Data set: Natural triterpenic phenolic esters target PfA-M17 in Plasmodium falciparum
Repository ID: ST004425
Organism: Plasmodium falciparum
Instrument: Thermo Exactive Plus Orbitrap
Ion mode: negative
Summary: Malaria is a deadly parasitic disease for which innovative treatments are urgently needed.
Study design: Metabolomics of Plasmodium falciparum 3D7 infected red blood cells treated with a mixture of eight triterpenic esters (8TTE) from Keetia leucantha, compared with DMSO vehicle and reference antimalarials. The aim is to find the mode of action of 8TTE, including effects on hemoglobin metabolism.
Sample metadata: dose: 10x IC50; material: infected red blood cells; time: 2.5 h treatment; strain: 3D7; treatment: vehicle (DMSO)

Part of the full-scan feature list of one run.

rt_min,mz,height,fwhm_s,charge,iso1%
18.33,454.281,1.2e6,5,1,22
18.33,294.170,1.2e6,6,1,20
18.33,474.306,6.8e5,5,-,-
18.34,367.296,5.3e6,14,1,25
18.34,468.307,3.5e6,4,1,27
18.34,469.291,1.9e6,4,1,29
18.34,526.421,9.5e5,4,1,28
18.34,257.158,5.6e5,8,-,-
18.35,298.165,5.1e6,4,1,15
18.35,332.223,1.2e6,4,1,21
18.35,277.132,1.1e6,4,-,-
18.35,452.313,9.7e5,6,1,23
18.35,483.343,8.0e5,11,1,22
18.35,455.348,7.7e5,9,-,-
18.35,537.354,7.1e5,15,1,27
18.35,468.296,5.7e5,4,-,-
18.35,268.155,3.8e6,6,-,-
18.35,482.323,2.0e6,3,1,28
18.35,438.285,1.4e6,5,1,24
18.35,536.370,1.2e6,6,1,31
18.35,487.338,7.8e5,12,1,30
18.35,345.194,7.0e5,4,-,-
18.35,573.694,6.7e5,4,2,70
18.35,482.359,6.4e5,5,-,-
18.35,338.173,5.5e5,5,-,-
18.36,451.317,5.0e6,4,1,28
18.36,251.176,2.0e6,5,1,15
18.36,260.150,1.2e6,11,-,-
18.36,550.385,7.2e5,4,1,32
18.36,493.328,6.4e5,17,1,29
18.37,266.139,2.8e6,5,1,14
18.37,293.187,7.5e5,5,-,-
18.38,397.306,3.5e6,8,1,23
18.38,311.197,2.9e6,6,1,17
18.38,301.212,1.9e6,19,-,-
18.38,468.116,1.7e6,7,2,56
18.38,315.264,1.0e6,7,1,18
18.38,543.364,1.0e6,8,1,29
18.38,440.301,8.8e5,5,1,24
18.38,283.155,7.4e5,11,-,-
